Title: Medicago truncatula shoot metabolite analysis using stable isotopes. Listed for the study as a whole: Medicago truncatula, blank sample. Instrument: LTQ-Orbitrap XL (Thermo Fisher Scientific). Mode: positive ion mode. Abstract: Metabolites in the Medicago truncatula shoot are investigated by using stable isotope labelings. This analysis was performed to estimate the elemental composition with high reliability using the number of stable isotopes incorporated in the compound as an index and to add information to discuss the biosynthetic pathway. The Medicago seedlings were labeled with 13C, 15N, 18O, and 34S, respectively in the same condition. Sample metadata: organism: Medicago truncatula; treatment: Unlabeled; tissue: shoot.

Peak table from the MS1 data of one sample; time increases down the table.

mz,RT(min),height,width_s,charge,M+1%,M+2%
424.255,19.36,1.7e5,10,1,20,-
508.240,19.36,1.3e5,12,1,23,-
125.986,19.39,3.2e5,65,-,-,-
425.202,19.39,2.4e5,10,1,19,-
465.188,19.39,1.6e5,10,1,30,-
265.155,19.42,5.3e5,8,1,12,-
454.219,19.42,4.3e5,10,1,23,-
218.103,19.42,2.9e5,10,-,-,-
361.140,19.42,2.4e5,10,-,-,-
396.177,19.42,1.9e5,8,-,-,-
382.208,19.42,1.8e5,10,-,-,-
387.202,19.42,1.2e5,10,-,-,-
316.212,19.46,2.8e5,8,-,-,-
413.756,19.46,2.5e5,8,2,35,-
130.159,19.46,1.5e5,10,-,-,-
428.177,19.46,1.4e5,11,-,-,-
404.156,19.49,3.6e5,9,1,16,-
409.111,19.49,1.8e5,9,-,-,-
534.209,19.49,1.3e5,11,-,-,-
356.192,19.49,1.3e5,9,-,-,-
466.165,19.53,7.6e5,9,1,22,-
373.184,19.53,4.1e5,9,1,13,-
396.260,19.53,3.7e5,9,1,17,-
381.176,19.53,3.5e5,11,-,-,-
368.229,19.53,1.7e5,11,1,17,-
363.166,19.53,1.6e5,9,-,-,-
426.234,19.53,1.4e5,11,-,-,-
158.003,19.53,1.3e5,150,-,-,-
346.198,19.53,1.3e5,11,-,-,-
351.202,19.53,1.2e5,9,-,-,-
151.112,19.57,7.6e5,11,1,11,-
457.169,19.57,5.8e5,11,1,20,-
480.245,19.57,5.6e5,11,1,22,-
417.176,19.57,5.4e5,11,1,22,-
530.214,19.57,3.1e5,9,1,27,-
656.166,19.57,1.8e5,9,1,24,-
237.071,19.57,1.5e5,9,2,24,-
473.134,19.57,1.4e5,11,-,-,-
245.186,19.61,7.4e5,9,1,13,-
209.118,19.61,2.7e5,9,-,-,-
